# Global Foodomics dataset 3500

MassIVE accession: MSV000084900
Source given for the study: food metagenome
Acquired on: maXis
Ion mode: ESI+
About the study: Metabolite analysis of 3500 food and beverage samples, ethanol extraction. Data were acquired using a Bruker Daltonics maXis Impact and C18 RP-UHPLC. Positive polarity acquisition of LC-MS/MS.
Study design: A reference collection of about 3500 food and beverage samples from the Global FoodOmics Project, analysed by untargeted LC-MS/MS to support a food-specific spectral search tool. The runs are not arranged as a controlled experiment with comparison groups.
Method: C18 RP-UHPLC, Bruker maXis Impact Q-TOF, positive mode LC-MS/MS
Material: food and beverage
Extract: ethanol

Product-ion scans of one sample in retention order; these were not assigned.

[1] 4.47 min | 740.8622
strong (>30%): 263.138
medium (5-30%): 715.385 714.381 633.344 611.323 610.820 588.304 389.216 374.172 326.170 264.141 261.091 245.128 233.094 226.155 217.134 185.092 167.086 166.086 70.066
weak (<5%): 358.141 209.092

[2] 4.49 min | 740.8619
strong (>30%): 263.138
medium (5-30%): 715.385 714.381 633.339 611.325 610.825 470.279 389.222 326.172 264.141 261.092 245.127 233.093 226.154 217.131 185.092 181.096 169.134 167.081 166.086 129.103 70.066

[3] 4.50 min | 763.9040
strong (>30%): 244.128
medium (5-30%): 655.345 609.346 365.218 337.222 263.137 245.131 227.102 147.075
weak (<5%): 610.341 366.222 360.188 299.132 281.123 264.143 252.135 246.132 235.144 217.136 212.102 183.149 130.051

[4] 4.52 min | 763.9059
strong (>30%): 244.129
medium (5-30%): 609.337 365.219 360.188 337.220 299.135 245.129 235.145 230.112 227.106 217.134 183.148 147.076 136.074
weak (<5%): 656.340 412.222 366.223 281.130 263.134 252.132 155.081 86.097

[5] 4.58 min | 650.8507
strong (>30%): 230.114 201.123
medium (5-30%): 610.344 609.332 594.332 440.252 399.205 365.222 338.226 337.221 301.194 300.189 245.129 231.114 217.133 213.085 211.144 183.148 173.130 155.080 136.074 133.059

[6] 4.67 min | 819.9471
strong (>30%): 244.129
medium (5-30%): 365.218 337.225 245.132 227.103 147.076
weak (<5%): 776.443 772.404 656.351 655.342 620.343 609.338 581.341 376.225 366.222 281.121 246.132 217.128 213.159 185.165 130.047 86.097

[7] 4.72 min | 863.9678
strong (>30%): 244.129
medium (5-30%): 655.336 300.189 245.134 201.122 147.075
weak (<5%): 609.337 412.224 366.216 365.224 337.223 310.228 299.135 227.100 173.126

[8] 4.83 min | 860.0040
strong (>30%): 860.003 851.000 850.496 731.453 730.954 615.869 441.306 437.203 258.107 240.096 231.171 230.115 197.128 169.133
medium (5-30%): 800.966 731.952 616.369 567.312 559.331 454.227 355.160 338.134

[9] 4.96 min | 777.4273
strong (>30%): 583.326 496.311 475.222 455.264 397.245 326.171 298.176 249.126 227.102 199.109
medium (5-30%): 593.370 584.324 555.332 497.317 476.222 398.250 345.713 342.181 327.176 296.197 228.110 169.133

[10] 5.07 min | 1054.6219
strong (>30%): 1054.620 647.339 292.129
medium (5-30%): 996.078 995.577 956.544 939.538 939.036 843.462 730.953 648.344 619.344 534.254 518.299 441.306 421.172 390.238 258.107 227.175 211.143 199.180 136.075

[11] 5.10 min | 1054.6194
strong (>30%): 1054.619 647.338 441.305 421.172 292.130 227.174 136.075
medium (5-30%): 956.543 939.538 939.038 843.462 730.949 648.342 619.346 534.256 518.296 390.238 258.107 231.169 211.143 199.180 181.096

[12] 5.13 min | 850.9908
strong (>30%): 550.286 441.305 438.204 437.202 409.208 338.137 231.170 169.133
medium (5-30%): 735.905 711.401 616.370 608.318 607.309 559.828 461.271 410.212 339.131 324.229 211.143 197.128 183.148 86.096

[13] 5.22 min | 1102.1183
strong (>30%): 1057.540 583.325 475.223 326.170 227.102
medium (5-30%): 1059.542 1058.540 1046.625 947.558 933.541 751.434 638.357 603.282 584.325 555.317 477.215 476.227 472.292 455.267 342.181 327.167 199.108

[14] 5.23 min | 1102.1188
strong (>30%): 1057.543 475.223 326.170 227.103
medium (5-30%): 1059.538 1058.537 1047.631 1046.630 1032.616 810.414 809.434 751.444 638.355 603.285 584.329 583.320 477.234 476.224 455.262 342.178 249.127 199.103

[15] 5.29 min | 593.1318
strong (>30%): 422.081 137.059
medium (5-30%): 470.087 469.080 423.090 421.070 391.112 376.083 375.080 374.079 373.098 341.080 320.016 276.046 275.038 267.066 215.020 213.056 153.038 138.060
weak (<5%): 454.055 268.068

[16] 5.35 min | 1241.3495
strong (>30%): 1241.343 1152.697 1151.691 1132.072 1131.573 1131.078 1094.677 921.490 920.992 864.953 864.448 808.412 807.910 734.876 734.371 731.955 731.453 730.952 649.320 441.308 233.128 231.170

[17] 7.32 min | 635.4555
strong (>30%): 355.215 337.204
medium (5-30%): 635.452 373.228 356.218 353.198 338.217 337.109 335.191
weak (<5%): 374.222 359.209 354.205 341.201 261.107 243.096

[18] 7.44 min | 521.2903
strong (>30%): 293.163 275.152 257.143
medium (5-30%): 457.321 439.306 294.165 276.158 239.135 211.148 187.149 143.085
weak (<5%): 475.329 341.198 298.169 258.148 256.178 203.106 201.180 161.132 131.084 129.070 117.069

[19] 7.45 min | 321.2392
strong (>30%): 319.224 275.152 257.142
medium (5-30%): 293.164 276.155 239.130
weak (<5%): 311.177

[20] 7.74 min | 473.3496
strong (>30%): 359.211 322.728 322.226 303.184 223.048 217.127
medium (5-30%): 377.220 360.212 323.230 321.193 304.188 285.245 285.173 226.130 218.130 211.204 167.021 149.011 131.002 121.032 112.028 85.103

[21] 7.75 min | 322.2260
strong (>30%): 303.183 285.174 149.011
medium (5-30%): 304.185 223.048 167.022 131.001 112.028 95.088
weak (<5%): 307.179 305.191 286.180 267.154 132.007 121.035 109.099

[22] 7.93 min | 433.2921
strong (>30%): 433.293
medium (5-30%): 355.217 165.055 136.074 123.045
weak (<5%): 373.221 361.234 293.134 132.102

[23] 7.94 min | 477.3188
strong (>30%): 477.319
medium (5-30%): 355.218 337.205
weak (<5%): 373.216

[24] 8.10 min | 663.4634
strong (>30%): 663.465
medium (5-30%): 622.025

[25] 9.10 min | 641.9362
strong (>30%): 641.936
medium (5-30%): 117.090

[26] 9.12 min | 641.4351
strong (>30%): 641.431
weak (<5%): 641.851

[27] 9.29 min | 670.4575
strong (>30%): 670.453
medium (5-30%): 668.413 667.408 622.031

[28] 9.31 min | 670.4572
strong (>30%): 670.456
medium (5-30%): 667.406
weak (<5%): 668.413

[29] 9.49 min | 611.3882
strong (>30%): 611.389
medium (5-30%): 588.388
weak (<5%): 609.389

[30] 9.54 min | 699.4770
strong (>30%): 699.476
weak (<5%): 447.286 115.076

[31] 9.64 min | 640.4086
strong (>30%): 640.409
medium (5-30%): 617.904 617.405
weak (<5%): 618.400

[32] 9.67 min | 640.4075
strong (>30%): 640.407
medium (5-30%): 617.913 617.404

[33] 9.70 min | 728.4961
strong (>30%): 728.497
weak (<5%): 728.842 727.468

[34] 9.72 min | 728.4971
strong (>30%): 728.497
weak (<5%): 184.073 157.103

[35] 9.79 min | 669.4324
strong (>30%): 669.430
medium (5-30%): 667.404 646.432
weak (<5%): 646.919 311.294 283.266

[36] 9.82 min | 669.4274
strong (>30%): 669.428
medium (5-30%): 667.405 646.427
weak (<5%): 646.930 417.247

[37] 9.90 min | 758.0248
strong (>30%): 758.019
medium (5-30%): 755.452
weak (<5%): 756.473 563.374 447.291 389.245 184.073

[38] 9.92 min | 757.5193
strong (>30%): 757.517
medium (5-30%): 755.449
weak (<5%): 737.504 505.328 447.311 389.243 313.201 186.124 175.132

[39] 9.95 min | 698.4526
strong (>30%): 698.448
medium (5-30%): 675.954 675.445
weak (<5%): 87.044

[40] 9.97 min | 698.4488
strong (>30%): 698.448
medium (5-30%): 675.949 675.451

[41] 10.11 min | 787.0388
strong (>30%): 787.040
weak (<5%): 785.524 680.460 603.528 563.383 505.332 447.291 389.250 284.811 184.074 117.090 115.075

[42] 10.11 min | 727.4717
strong (>30%): 727.473
medium (5-30%): 704.460
weak (<5%): 724.804 704.963

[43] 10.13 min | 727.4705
strong (>30%): 727.472
medium (5-30%): 704.972
weak (<5%): 705.469 704.463 533.318 475.294 87.046

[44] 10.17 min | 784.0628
strong (>30%): 737.500 679.461 621.427 447.294 233.167 184.069 175.136

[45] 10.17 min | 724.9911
strong (>30%): 705.474 704.471 533.332 530.486 276.270

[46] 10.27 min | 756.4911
strong (>30%): 756.490
medium (5-30%): 733.489
weak (<5%): 733.993 591.375 203.133 87.043

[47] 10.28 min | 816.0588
strong (>30%): 816.062
weak (<5%): 814.539 621.419 447.301 184.073 175.136

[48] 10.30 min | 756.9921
strong (>30%): 756.995
medium (5-30%): 755.460 733.991
weak (<5%): 734.490 733.489 592.374 591.363 533.317 475.288 417.252 87.045

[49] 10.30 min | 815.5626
strong (>30%): 815.560
weak (<5%): 738.505 680.464 621.405 563.359 447.292 389.250 337.105 184.073 175.129

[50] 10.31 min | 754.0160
strong (>30%): 734.496 734.001 733.495 229.146 200.123

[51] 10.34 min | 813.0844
strong (>30%): 679.463 621.405 563.381 506.341 505.328 447.293 389.249 331.209 233.171 215.143 184.071 175.134 157.105 117.092

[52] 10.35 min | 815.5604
strong (>30%): 815.560
weak (<5%): 795.535 738.499 737.498 679.463 622.412 621.423 564.375 563.376 447.293 389.254 331.209 186.122 184.076 175.132 157.103 117.092

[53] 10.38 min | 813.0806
strong (>30%): 679.463 621.425 505.330 447.291 389.254 184.085 157.103

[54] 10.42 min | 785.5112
strong (>30%): 785.513
weak (<5%): 763.025 533.332 417.242 359.208 284.811

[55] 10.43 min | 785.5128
strong (>30%): 785.514
weak (<5%): 763.012 762.511 533.321 475.291 399.234 200.120 184.074

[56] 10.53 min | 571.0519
strong (>30%): 571.384 571.053 570.716
medium (5-30%): 570.047

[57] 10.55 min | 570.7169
strong (>30%): 571.052 570.718
weak (<5%): 570.038

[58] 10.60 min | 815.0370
strong (>30%): 815.035
weak (<5%): 813.378 792.538 792.031 791.528 766.499 765.498 707.452 649.417 591.375 533.335 475.278 359.204 200.120 184.072 87.042

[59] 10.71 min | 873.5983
strong (>30%): 873.602
weak (<5%): 795.542 737.502 680.456 679.472 621.409 563.380 506.346 505.323 447.296 389.253 215.142 206.139 186.120 157.124 117.092 99.080

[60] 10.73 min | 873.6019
strong (>30%): 873.602
weak (<5%): 795.543 737.506 679.459 622.412 621.419 563.379 505.332 447.299 389.252 233.172 186.124 175.131 157.119 157.101 117.089

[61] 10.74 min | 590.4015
strong (>30%): 590.399
medium (5-30%): 587.549
weak (<5%): 588.556 563.374 310.308 157.111

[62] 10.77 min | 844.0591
strong (>30%): 844.058
weak (<5%): 841.577 841.088 824.545 823.560 821.048 820.561 765.510 707.457 649.413 592.372 591.372 475.287 418.247 417.242 359.206 200.119 117.092

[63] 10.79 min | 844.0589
strong (>30%): 844.056
weak (<5%): 841.585 823.531 821.563 821.052 820.553 765.502 707.450 649.418 591.371 533.338 475.284 417.247 359.202 203.128 200.124 87.045
